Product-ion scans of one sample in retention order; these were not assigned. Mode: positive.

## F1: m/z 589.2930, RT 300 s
572.3088 [21] 571.3078 [50] 554.3025 [16] 553.2999 [56] 415.2308 [52] 402.2206 [34]
401.2152 [100] 397.2194 [26] 383.2051 [31] 245.1356 [10] 227.1264 [53] 213.1096 [21]
125.0941 [13] 107.0824 [15]

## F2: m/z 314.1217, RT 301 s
303.2399 [7] 299.1992 [8] 298.2093 [7] 295.2199 [7] 289.2019 [7] 289.1470 [7]
263.1785 [6] 215.0610 [7] 185.1142 [9] 149.0589 [100] 119.0830 [7] 113.1280 [6]
111.0421 [7] 105.0315 [22]

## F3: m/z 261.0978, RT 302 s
259.2487 [82] 259.1524 [43] 243.2218 [37] 241.2120 [39] 227.0194 [39] 207.1423 [55]
197.0876 [100] 151.1078 [39] 151.0663 [41] 145.0765 [43] 109.1002 [39]

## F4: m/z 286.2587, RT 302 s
269.2648 [26] 268.2617 [100] 251.2520 [5] 250.2529 [5] 239.2528 [11] 238.2503 [19]
231.0029 [4] 229.9977 [3] 215.1981 [4] 135.1122 [3] 121.0983 [3] 120.0766 [3]
105.0323 [3] 95.0894 [4]

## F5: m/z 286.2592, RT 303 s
270.2741 [3] 269.2659 [20] 268.2616 [100] 251.2547 [2] 251.1657 [2] 250.2495 [5]
239.2551 [4] 238.2518 [13] 233.2247 [2] 176.1448 [2] 158.0233 [2] 151.1469 [3]
121.0955 [2] 109.1043 [3]

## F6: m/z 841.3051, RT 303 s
837.4109 [48] 644.2522 [52] 630.3446 [43] 601.2609 [75] 490.9780 [44] 478.9554 [46]
435.9219 [43] 331.1169 [43] 279.1601 [44] 236.1530 [49] 221.1304 [100] 219.1151 [56]
143.0838 [57] 117.0695 [48]

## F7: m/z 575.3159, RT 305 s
558.3318 [26] 557.3315 [78] 539.3195 [45] 416.2334 [24] 415.2314 [77] 387.2361 [100]
369.2261 [54] 365.1320 [47] 337.1001 [40] 261.1051 [24] 245.1348 [65] 228.1287 [26]
227.1258 [67] 125.0943 [32]

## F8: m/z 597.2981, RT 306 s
595.3391 [100] 564.3853 [23] 457.2000 [22] 412.3153 [16] 406.2379 [18] 311.2617 [17]
285.1410 [20] 282.1709 [16] 227.1281 [34] 211.0902 [16] 172.0993 [16] 163.0730 [25]
162.1081 [20] 121.1026 [16]

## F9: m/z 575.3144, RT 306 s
558.3339 [22] 557.3297 [73] 539.3197 [59] 416.2360 [17] 415.2291 [73] 388.2388 [23]
387.2356 [100] 369.2246 [45] 365.1381 [16] 337.1026 [48] 261.1079 [20] 245.1365 [35]
227.1256 [75] 125.0946 [17]

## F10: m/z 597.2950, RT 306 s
595.3506 [100] 565.3640 [35] 565.3196 [29] 399.2473 [26] 368.7295 [30] 357.2036 [29]
325.1208 [25] 283.1405 [44] 269.0944 [27] 227.1241 [34] 211.0909 [30] 169.0977 [33]
163.0767 [43] 125.0959 [45]

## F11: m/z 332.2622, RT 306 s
330.3079 [4] 330.1337 [4] 314.2859 [5] 306.0367 [5] 277.1740 [4] 271.1268 [4]
245.1463 [4] 235.9973 [5] 219.2005 [4] 150.0603 [11] 149.0585 [100] 141.9588 [4]
105.0321 [30] 104.0686 [14]

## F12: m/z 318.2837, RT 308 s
316.3198 [94] 301.2924 [13] 300.2875 [100] 283.2774 [17] 282.2775 [50] 272.1358 [12]
258.1133 [13] 198.9675 [13] 193.0113 [14] 155.0582 [12] 150.0627 [21] 149.0578 [30]
145.0691 [13] 105.0321 [13]

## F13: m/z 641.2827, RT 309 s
639.3228 [100] 639.2848 [82] 625.3077 [68] 622.4249 [57] 596.5861 [57] 352.1299 [52]
351.0972 [61] 343.1476 [55] 327.1958 [57] 296.9917 [52] 269.2572 [55] 257.0667 [52]
167.0998 [52] 105.0351 [59]

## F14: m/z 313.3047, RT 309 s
294.2786 [6] 277.1670 [9] 275.2044 [7] 275.1187 [8] 272.2703 [7] 268.2619 [24]
245.2207 [7] 229.1149 [7] 189.0872 [6] 150.0618 [10] 149.0576 [100] 108.0580 [6]
106.0388 [7] 105.0327 [22]

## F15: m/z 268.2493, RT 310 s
251.2411 [36] 245.0897 [43] 236.0891 [100] 228.1049 [48] 214.1434 [39] 213.0450 [37]
211.2055 [33] 200.8537 [39] 178.0549 [64] 177.0906 [33] 159.0797 [33] 156.0401 [34]
146.0550 [40] 135.0772 [37]

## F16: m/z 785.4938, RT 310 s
567.1518 [6] 561.2864 [5] 507.3098 [6] 433.2359 [5] 423.1953 [6] 405.6931 [5]
372.3288 [23] 371.3256 [74] 358.8586 [5] 269.2629 [34] 268.2612 [100] 194.1233 [5]
164.9914 [5] 152.9856 [5]

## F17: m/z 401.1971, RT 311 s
274.1713 [7] 273.1658 [32] 256.1637 [4] 255.1553 [15] 213.1263 [4] 202.1125 [18]
201.1102 [100] 184.0969 [5] 183.0997 [6] 165.0964 [5] 129.0557 [7] 112.0449 [6]
111.0431 [21] 101.0581 [17]

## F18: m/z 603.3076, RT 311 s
586.3294 [15] 585.3289 [39] 568.3195 [11] 567.3129 [54] 549.3052 [7] 417.2397 [6]
416.2388 [21] 415.2304 [100] 398.2209 [17] 397.2175 [46] 365.1323 [11] 227.1256 [64]
125.0947 [13] 107.0818 [7]

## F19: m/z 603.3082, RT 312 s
586.3297 [31] 585.3245 [62] 568.3172 [13] 567.3124 [45] 549.2977 [15] 416.2331 [44]
415.2328 [100] 398.2214 [11] 397.2195 [61] 366.1332 [17] 365.1345 [33] 261.1050 [13]
227.1255 [43] 125.0944 [29]

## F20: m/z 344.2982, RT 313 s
326.3029 [18] 310.2961 [5] 309.2952 [33] 308.2933 [100] 291.2660 [7] 279.2838 [4]
278.2809 [10] 276.2683 [3] 266.2840 [3] 242.2473 [5] 225.2190 [8] 164.0773 [11]
163.0740 [72] 105.0323 [33]

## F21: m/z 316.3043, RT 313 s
281.2069 [10] 268.2554 [6] 220.1199 [6] 191.0142 [9] 164.9788 [6] 155.0642 [6]
150.0632 [9] 149.0578 [100] 141.1262 [7] 137.1000 [6] 125.0930 [7] 115.0477 [6]
105.0320 [15] 97.0626 [6]

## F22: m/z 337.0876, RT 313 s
335.2173 [100] 335.1786 [15] 317.1333 [14] 263.1335 [16] 262.9980 [15] 259.1615 [15]
256.1466 [16] 244.1077 [14] 238.1187 [16] 235.1247 [15] 228.1442 [14] 209.1198 [14]
195.0998 [14] 101.9610 [14]

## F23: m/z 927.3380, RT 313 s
924.0065 [79] 923.0077 [100] 790.9843 [67] 747.3220 [53] 567.2549 [58] 507.2323 [58]
417.1933 [70] 344.3212 [61] 247.1364 [56] 221.0914 [53] 219.1152 [74] 193.0944 [54]
169.0977 [72] 133.1005 [53]

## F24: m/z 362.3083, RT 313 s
344.3159 [19] 342.2947 [7] 308.3227 [5] 245.1277 [5] 245.0094 [5] 226.0888 [5]
212.1003 [5] 200.1473 [5] 183.0696 [5] 165.0784 [5] 164.0781 [17] 163.0742 [100]
155.1054 [5] 105.0325 [37]

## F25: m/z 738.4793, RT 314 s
346.3210 [4] 345.3172 [24] 344.3141 [100] 327.3034 [3] 326.3029 [16] 309.2939 [7]
308.2919 [21] 307.2818 [2] 306.2751 [4] 290.2808 [3] 288.2699 [3] 278.2805 [6]
276.2667 [2] 242.2483 [2]

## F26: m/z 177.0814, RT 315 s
175.1169 [2] 161.0569 [2] 156.9655 [2] 124.0462 [4] 123.0430 [37] 107.0384 [4]
106.0545 [2] 106.0363 [15] 105.0319 [100] 104.9986 [2]

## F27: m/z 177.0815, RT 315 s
175.1291 [4] 139.0741 [5] 133.0953 [6] 125.9103 [5] 123.0427 [44] 122.0101 [5]
107.0333 [5] 106.9901 [5] 106.0360 [10] 105.0319 [100] 105.0108 [5] 101.9609 [5]
82.9315 [5]

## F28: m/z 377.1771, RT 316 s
375.1248 [16] 374.6552 [17] 360.2234 [18] 333.2185 [19] 269.0780 [16] 251.0617 [16]
231.1212 [18] 185.0114 [16] 183.0977 [35] 178.0936 [16] 177.0882 [100] 139.1093 [17]
133.0999 [16] 105.0315 [71]

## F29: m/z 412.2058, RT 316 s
378.1965 [2] 377.1940 [7] 274.1683 [3] 273.1679 [11] 202.1147 [1] 201.1103 [8]
195.0995 [3] 183.0976 [1] 178.0929 [12] 177.0900 [100] 129.0535 [2] 123.0417 [2]
111.0430 [2] 105.0325 [10]

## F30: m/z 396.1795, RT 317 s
378.1971 [5] 377.1920 [15] 369.2027 [5] 274.1749 [8] 273.1678 [34] 202.1213 [5]
201.1090 [22] 196.1006 [6] 195.0979 [7] 178.0918 [21] 177.0897 [100] 123.0417 [7]
106.0347 [6] 105.0327 [34]

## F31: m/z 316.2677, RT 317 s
296.2234 [4] 274.1205 [4] 256.2307 [11] 255.2294 [45] 235.0970 [3] 177.0880 [8]
173.1129 [6] 150.0610 [9] 149.0581 [100] 127.0528 [4] 109.1001 [4] 106.0846 [15]
105.0327 [26] 88.0772 [3]

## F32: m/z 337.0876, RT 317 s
335.2173 [100] 317.1649 [9] 314.0567 [8] 304.3139 [13] 298.2094 [9] 257.2499 [15]
255.8696 [8] 239.2427 [9] 221.1109 [14] 214.0271 [8] 185.9157 [8] 178.1691 [9]
165.0910 [9] 99.0391 [8]

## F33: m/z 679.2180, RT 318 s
559.7615 [6] 366.1365 [26] 365.2303 [7] 365.1346 [100] 339.1176 [5] 338.1064 [18]
337.1011 [59] 335.2126 [7] 316.3214 [6] 221.1415 [6] 165.0910 [5] 164.0784 [5]
151.1077 [5] 145.0668 [5]

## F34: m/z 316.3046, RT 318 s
301.2177 [5] 256.2358 [5] 255.2308 [17] 214.8831 [4] 172.1151 [4] 155.1053 [8]
150.0637 [18] 149.0582 [100] 143.1052 [4] 120.9867 [4] 111.0798 [4] 106.0849 [18]
106.0334 [6] 105.0322 [16]

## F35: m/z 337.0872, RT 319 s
335.2977 [22] 335.2165 [100] 321.3096 [34] 317.1898 [19] 303.3031 [19] 277.1441 [19]
269.1368 [21] 221.1180 [20] 195.1331 [21] 162.9700 [21] 141.1143 [23] 137.0976 [22]
106.0729 [19] 98.0661 [20]

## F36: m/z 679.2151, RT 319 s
677.3790 [5] 411.1820 [5] 366.1383 [35] 365.2251 [7] 365.1331 [100] 355.2298 [5]
338.1056 [18] 337.2458 [5] 337.1030 [56] 215.0202 [4] 194.1373 [4] 164.0810 [5]
143.0742 [5] 105.0299 [7]

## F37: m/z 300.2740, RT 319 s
284.2832 [3] 283.2812 [26] 282.2767 [100] 275.2552 [3] 265.2638 [4] 264.2679 [6]
258.2484 [6] 257.2453 [12] 252.2666 [14] 245.2241 [2] 239.2339 [2] 135.1184 [2]
125.0944 [2] 105.0332 [2]

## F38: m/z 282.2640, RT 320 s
264.2709 [79] 252.2670 [100] 250.2528 [66] 236.1348 [50] 209.1830 [64] 203.0719 [55]
197.0150 [52] 195.0970 [50] 181.1592 [48] 175.1568 [61] 165.1243 [55] 165.0860 [52]
163.1427 [55] 135.0106 [52]

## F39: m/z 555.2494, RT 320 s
552.3306 [60] 495.3492 [49] 337.1021 [100] 324.1859 [55] 323.2236 [70] 300.1733 [57]
291.1612 [62] 260.1074 [49] 259.1175 [57] 245.1276 [64] 237.1410 [53] 227.1692 [51]
227.1243 [75] 131.0778 [60]

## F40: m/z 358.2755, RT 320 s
356.2765 [4] 340.2846 [6] 269.9986 [4] 267.1899 [4] 217.9630 [4] 216.0593 [5]
164.0775 [18] 163.0734 [100] 133.0633 [4] 122.0792 [7] 119.0830 [5] 109.0960 [4]
105.0328 [28] 104.0690 [25]

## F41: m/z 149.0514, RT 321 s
106.0354 [13] 105.0325 [100]

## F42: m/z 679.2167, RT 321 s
413.3660 [3] 368.1418 [2] 367.1404 [7] 366.1368 [26] 365.1901 [4] 365.1337 [100]
364.6824 [4] 362.3321 [4] 347.2710 [3] 338.1060 [15] 337.1026 [52] 163.0736 [8]
149.0575 [4] 105.0338 [4]

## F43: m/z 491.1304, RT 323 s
476.1052 [4] 475.1072 [13] 389.0901 [3] 371.0768 [6] 345.0662 [3] 335.0971 [6]
334.0947 [100] 285.0646 [3] 267.0522 [4] 249.0415 [3] 160.9913 [3] 150.0602 [3]
149.0586 [20] 105.0323 [14]

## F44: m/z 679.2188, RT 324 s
677.4035 [3] 566.3239 [2] 380.1862 [3] 367.1433 [3] 366.1362 [28] 365.1338 [100]
339.1133 [4] 338.1082 [9] 337.1606 [2] 337.1028 [63] 333.2149 [2] 263.0753 [3]
243.0960 [2] 149.0585 [5]

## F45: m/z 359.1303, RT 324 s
357.1171 [3] 338.1433 [3] 212.1726 [4] 198.0740 [3] 177.0008 [3] 164.0775 [9]
163.0740 [100] 155.1039 [3] 150.0639 [15] 149.0580 [79] 127.0798 [3] 109.0980 [4]
106.0353 [12] 105.0324 [27]

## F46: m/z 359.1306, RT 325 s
293.0363 [4] 230.1272 [3] 229.0789 [4] 223.0942 [3] 209.1196 [3] 206.0575 [5]
164.0768 [16] 163.0738 [100] 153.0692 [4] 150.0628 [5] 149.0592 [34] 140.9844 [4]
106.0372 [6] 105.0322 [40]

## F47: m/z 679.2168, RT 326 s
677.3451 [5] 660.4709 [3] 504.3052 [3] 366.1389 [34] 365.1331 [100] 339.1144 [6]
338.1074 [9] 337.1036 [45] 322.1020 [4] 298.2198 [3] 264.0693 [4] 235.1611 [3]
197.1321 [3] 105.0328 [11]

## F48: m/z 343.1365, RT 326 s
337.1569 [8] 303.3055 [8] 288.1977 [8] 203.0690 [8] 200.0488 [8] 185.0195 [8]
183.1340 [8] 179.1444 [8] 165.0799 [8] 164.0753 [28] 163.0741 [100] 138.9827 [9]
105.0315 [58] 92.0595 [8]

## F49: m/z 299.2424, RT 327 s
284.2932 [100] 281.2398 [15] 275.2531 [14] 266.2794 [14] 258.2746 [15] 258.2481 [13]
257.2472 [29] 254.2820 [12] 235.2465 [15] 177.1251 [15] 141.1254 [15] 119.0843 [14]
117.0889 [9] 113.0581 [10]

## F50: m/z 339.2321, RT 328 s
337.2383 [5] 337.1028 [100] 336.9890 [2] 301.0867 [2] 293.1274 [3] 257.2595 [2]
240.2371 [2] 238.2689 [2] 197.0429 [2] 159.9687 [2] 136.1170 [2] 125.0973 [2]
123.1150 [2] 99.0806 [2]

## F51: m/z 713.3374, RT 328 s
711.3550 [28] 674.3828 [25] 641.2969 [29] 496.2552 [28] 474.2772 [25] 442.2080 [37]
441.2054 [75] 401.2096 [29] 273.1686 [39] 201.1109 [100] 131.9943 [25] 129.0521 [49]
111.0428 [66] 101.0586 [45]

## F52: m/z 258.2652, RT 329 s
253.1039 [38] 242.1514 [51] 240.2711 [100] 239.1504 [47] 237.2113 [40] 216.2053 [40]
179.1444 [42] 163.1476 [55] 163.0736 [42] 136.1169 [38] 121.0938 [40] 120.0416 [45]
105.0320 [67] 97.0939 [42]

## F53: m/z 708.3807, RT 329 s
691.3842 [47] 674.3792 [52] 673.3777 [85] 602.3211 [23] 601.3215 [57] 474.2698 [23]
473.2724 [40] 401.2133 [56] 365.1345 [78] 273.1680 [69] 201.1102 [100] 129.0524 [31]
111.0429 [61] 101.0575 [39]

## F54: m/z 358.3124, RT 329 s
356.2849 [3] 337.1860 [3] 323.3137 [8] 322.3101 [18] 293.3080 [3] 293.0426 [3]
273.1703 [3] 255.9523 [4] 248.1310 [3] 164.0760 [7] 163.0741 [100] 111.0399 [3]
106.0359 [5] 105.0328 [32]

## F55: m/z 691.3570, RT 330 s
674.3784 [24] 673.3754 [57] 602.3268 [21] 601.3176 [49] 474.2751 [16] 473.2695 [61]
402.2206 [20] 401.2152 [59] 274.1718 [14] 273.1678 [100] 201.1111 [38] 129.0521 [18]
111.0423 [23] 101.0584 [17]

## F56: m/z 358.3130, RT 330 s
356.2420 [5] 331.2107 [5] 322.3086 [8] 321.2389 [7] 294.0525 [9] 292.2949 [5]
273.1809 [6] 179.0379 [4] 164.0769 [16] 163.0744 [100] 133.0654 [5] 106.0369 [9]
105.0678 [4] 105.0321 [40]

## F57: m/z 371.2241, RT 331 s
369.3554 [55] 369.2556 [68] 285.1242 [38] 274.1401 [37] 273.0549 [36] 236.1559 [37]
227.1250 [78] 197.1292 [40] 189.1107 [100] 185.9996 [44] 171.0977 [84] 151.0783 [42]
127.1092 [77] 125.0945 [67]

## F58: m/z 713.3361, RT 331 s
710.4449 [78] 551.2750 [52] 495.2575 [67] 453.3185 [56] 441.2080 [87] 367.1464 [59]
366.1473 [76] 348.9287 [52] 274.1692 [52] 247.1485 [61] 166.0964 [54] 129.0539 [100]
112.0414 [52] 111.0434 [96]

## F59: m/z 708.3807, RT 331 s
682.4061 [11] 674.3665 [17] 673.3801 [24] 601.3290 [9] 464.1856 [10] 401.2188 [13]
367.1410 [12] 366.1356 [32] 365.1350 [100] 337.1040 [14] 273.1723 [21] 227.1251 [9]
184.0732 [13] 111.0415 [18]

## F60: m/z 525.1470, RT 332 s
523.3242 [70] 522.3043 [72] 507.9820 [57] 505.2835 [70] 489.3576 [74] 398.1918 [59]
365.1342 [100] 337.2686 [59] 209.1311 [57] 201.0595 [63] 199.0938 [59] 173.1364 [57]
162.0854 [59] 147.1166 [59]

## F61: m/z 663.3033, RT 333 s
661.4070 [56] 625.3613 [62] 621.3699 [64] 621.2148 [53] 499.2772 [49] 469.2900 [60]
453.2494 [58] 373.2220 [56] 350.2017 [55] 337.0930 [53] 227.1234 [65] 173.0868 [47]
143.0837 [53] 107.0847 [100]

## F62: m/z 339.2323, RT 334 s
337.2203 [10] 337.1027 [100] 322.1628 [4] 284.1248 [5] 281.2834 [4] 261.1375 [4]
240.2463 [4] 205.1965 [5] 193.1579 [4] 165.1217 [4] 163.0701 [4] 152.0747 [4]
109.0274 [5] 105.0332 [4]

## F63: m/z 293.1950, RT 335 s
275.1990 [100] 275.1698 [55] 257.2036 [40] 231.2112 [76] 223.1301 [92] 211.1358 [42]
207.0832 [48] 190.0699 [44] 151.1113 [66] 149.1009 [40] 138.1307 [40] 133.1022 [40]
125.0959 [63] 95.0477 [74]

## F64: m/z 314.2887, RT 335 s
312.3234 [8] 312.1920 [6] 297.2970 [28] 296.2935 [60] 293.2042 [6] 279.2895 [9]
278.2836 [14] 150.0598 [6] 149.0576 [100] 135.0797 [7] 129.0664 [6] 127.1155 [6]
121.0982 [7] 105.0313 [20]

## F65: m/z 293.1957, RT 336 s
291.1939 [31] 283.1805 [21] 276.2031 [32] 275.2026 [40] 257.1869 [21] 209.1177 [23]
191.1385 [24] 191.1047 [35] 177.1245 [51] 177.0562 [24] 175.1092 [23] 152.1119 [34]
151.1094 [100] 133.0998 [21]

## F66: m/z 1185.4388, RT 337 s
1183.6381 [59] 1182.5245 [61] 1127.5104 [59] 1125.4785 [66] 1065.4518 [91] 1005.4285 [98]
945.4053 [68] 436.9725 [57] 383.1418 [57] 239.1443 [73] 223.1090 [93] 222.1360 [57]
219.1238 [59] 216.0942 [100]

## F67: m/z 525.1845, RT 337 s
489.3544 [82] 423.2796 [100] 377.1917 [79] 366.1950 [79] 341.2103 [79] 337.1099 [85]
283.0769 [94] 253.1467 [79] 214.1581 [76] 207.1435 [76] 193.1275 [79] 192.1148 [88]
172.1125 [85] 167.1539 [79]

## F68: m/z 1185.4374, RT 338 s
1180.5396 [54] 1125.4746 [60] 1066.4445 [58] 1006.4320 [64] 1005.4313 [100] 946.4217 [76]
945.4241 [56] 765.3566 [64] 584.2054 [58] 503.2772 [66] 443.2528 [82] 219.1162 [70]
195.1164 [78] 133.1010 [56]

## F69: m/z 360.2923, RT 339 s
302.9560 [4] 295.6743 [3] 294.1618 [3] 221.1179 [4] 173.1129 [3] 164.0787 [9]
163.0740 [100] 116.0521 [5] 110.1033 [3] 106.9922 [3] 106.0327 [5] 105.0322 [24]
104.0690 [5] 100.9876 [3]

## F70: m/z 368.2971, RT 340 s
366.1386 [100] 365.1302 [19] 329.2095 [6] 325.2140 [5] 309.1435 [5] 308.2665 [15]
307.2632 [46] 307.1557 [5] 258.0912 [5] 247.0878 [5] 191.0828 [6] 172.0838 [5]
106.0844 [14] 95.0827 [6]

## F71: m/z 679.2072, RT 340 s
677.3987 [2] 677.1608 [3] 676.4435 [4] 397.2522 [2] 367.1344 [4] 366.1374 [21]
365.1348 [100] 354.2001 [2] 352.1236 [4] 351.1211 [14] 338.1077 [12] 337.1031 [41]
234.0892 [3] 183.1179 [3]

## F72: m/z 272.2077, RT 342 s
257.1402 [13] 219.2112 [19] 184.1734 [14] 183.1721 [100] 182.0594 [13] 174.9805 [13]
165.1599 [13] 155.1078 [13] 123.1121 [17] 109.0992 [52] 97.0968 [19] 95.0855 [20]
91.0570 [12] 90.0542 [44]

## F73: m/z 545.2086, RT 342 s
543.3218 [13] 509.3004 [10] 487.1836 [10] 436.2250 [10] 379.1978 [12] 351.1161 [10]
337.1082 [17] 273.2235 [20] 272.2203 [100] 260.1714 [8] 215.1280 [9] 211.1689 [9]
106.0340 [11] 105.0661 [8]

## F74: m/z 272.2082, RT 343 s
254.2097 [14] 229.2125 [14] 184.1728 [17] 183.1729 [100] 181.1619 [10] 177.0895 [15]
171.1723 [10] 165.1611 [19] 163.1512 [12] 127.1157 [11] 123.1163 [16] 109.1000 [49]
95.0844 [31] 90.0540 [64]

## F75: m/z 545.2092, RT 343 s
511.3531 [3] 419.3621 [3] 417.7635 [3] 338.1087 [4] 337.1022 [3] 300.2078 [3]
274.2215 [7] 273.2231 [22] 272.2203 [100] 214.0243 [3] 179.0943 [3] 177.0882 [7]
119.0895 [4] 105.0309 [9]

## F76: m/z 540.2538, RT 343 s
523.2502 [8] 505.2381 [12] 402.2165 [6] 401.2135 [17] 395.2047 [7] 378.1991 [12]
377.1947 [52] 273.1651 [6] 272.2201 [38] 201.1099 [51] 178.0930 [15] 177.0899 [100]
105.0319 [17] 101.0568 [5]

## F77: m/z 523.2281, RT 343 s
521.2994 [7] 505.2357 [13] 402.2198 [9] 401.2161 [25] 378.2004 [22] 377.1925 [50]
201.1100 [40] 178.0926 [15] 177.0895 [100] 129.0518 [12] 123.0432 [10] 111.0439 [14]
106.0368 [8] 105.0311 [38]

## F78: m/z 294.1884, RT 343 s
277.2111 [100] 275.1751 [55] 257.1530 [55] 252.8796 [52] 233.1902 [52] 223.1359 [57]
208.1090 [50] 203.1767 [55] 189.1269 [50] 177.1250 [52] 151.1152 [57] 144.0939 [57]
109.1043 [73] 105.0669 [50]

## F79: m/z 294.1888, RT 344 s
277.2137 [62] 271.1071 [55] 261.2243 [55] 257.1816 [55] 233.1896 [55] 223.1387 [62]
215.0667 [57] 209.1139 [52] 177.1251 [100] 173.0920 [62] 170.9148 [55] 127.0708 [57]
112.0415 [55] 91.0532 [55]

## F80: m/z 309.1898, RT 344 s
307.1855 [15] 293.2096 [9] 289.2213 [7] 267.1735 [7] 249.0339 [6] 213.1554 [7]
209.1110 [6] 194.1230 [20] 193.1214 [100] 139.0788 [6] 124.0464 [6] 123.0421 [11]
111.0441 [6] 109.0316 [6]

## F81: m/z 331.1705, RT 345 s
326.1252 [4] 295.1903 [4] 280.0577 [4] 272.2120 [6] 237.2202 [3] 163.0766 [4]
150.0601 [12] 149.0589 [100] 134.0788 [3] 123.1128 [3] 110.1012 [3] 106.0386 [10]
105.0694 [5] 105.0319 [31]

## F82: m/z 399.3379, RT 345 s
397.2527 [1] 298.2992 [2] 297.2959 [23] 296.2931 [100]

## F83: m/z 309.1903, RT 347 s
307.0916 [22] 292.1960 [32] 291.1934 [100] 273.1866 [12] 263.1939 [14] 245.1865 [16]
179.1056 [18] 177.1213 [19] 165.0876 [18] 153.0909 [12] 125.0971 [13] 109.0253 [11]
107.0815 [12] 105.0312 [11]

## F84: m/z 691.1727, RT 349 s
657.4033 [7] 377.2330 [10] 366.1375 [21] 365.1345 [100] 337.1004 [5] 319.1541 [7]
267.1343 [5] 227.1329 [8] 219.1384 [5] 203.0574 [5] 183.1877 [5] 167.1049 [5]
149.0593 [7] 141.1047 [6]

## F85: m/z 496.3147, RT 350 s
493.2669 [11] 479.3235 [13] 478.3238 [19] 423.3653 [12] 421.1184 [12] 385.4180 [11]
337.1043 [13] 318.1890 [11] 293.2179 [11] 258.1094 [17] 184.0727 [100] 124.9982 [30]
104.1055 [51] 103.8993 [12]

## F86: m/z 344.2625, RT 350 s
342.3419 [9] 329.0831 [11] 327.0754 [12] 315.9904 [7] 309.1982 [7] 284.2685 [7]
283.2552 [9] 281.1633 [6] 173.0920 [8] 164.0721 [11] 163.0735 [100] 106.0474 [34]
105.0321 [50] 91.0580 [9]

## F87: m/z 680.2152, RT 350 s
367.1440 [8] 366.1363 [33] 365.1337 [100] 347.1800 [4] 341.2151 [4] 338.1052 [18]
337.1016 [57] 308.6751 [4] 280.0543 [4] 249.0558 [4] 248.1499 [4] 232.2281 [4]
111.1174 [4] 109.1042 [4]

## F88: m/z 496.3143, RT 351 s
493.3131 [27] 478.3294 [48] 348.1480 [43] 334.0974 [30] 308.2492 [27] 276.9918 [27]
261.1091 [27] 198.1188 [29] 184.0718 [100] 183.0963 [31] 124.9991 [40] 105.0536 [30]
104.1051 [92] 97.0998 [31]

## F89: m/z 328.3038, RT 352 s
312.3152 [5] 311.3121 [12] 310.3085 [100] 293.2101 [6] 292.2948 [9] 285.2786 [24]
280.2993 [9] 265.2424 [4] 239.2303 [6] 153.1259 [4] 153.0521 [4] 149.0567 [4]
142.1649 [4] 103.0741 [8]

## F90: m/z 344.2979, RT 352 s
342.2086 [9] 326.3192 [5] 283.2635 [7] 283.0234 [5] 261.1119 [5] 253.0693 [6]
200.0573 [5] 164.0785 [8] 163.0741 [100] 137.1302 [7] 122.1068 [5] 106.0384 [6]
105.0638 [5] 105.0321 [33]

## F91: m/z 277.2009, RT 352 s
243.2124 [48] 223.1667 [99] 196.1368 [48] 181.1201 [49] 177.1225 [63] 173.1301 [63]
161.1326 [56] 159.1143 [52] 149.1324 [54] 149.0239 [51] 123.1146 [100] 110.1034 [51]
109.0994 [87] 95.0834 [49]

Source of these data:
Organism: Homo sapiens
Instrument: maXis
Preparation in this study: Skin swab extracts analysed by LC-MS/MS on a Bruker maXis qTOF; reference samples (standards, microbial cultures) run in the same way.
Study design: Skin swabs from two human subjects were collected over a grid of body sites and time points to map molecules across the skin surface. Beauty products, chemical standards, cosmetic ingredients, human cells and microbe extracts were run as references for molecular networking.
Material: skin swab
Data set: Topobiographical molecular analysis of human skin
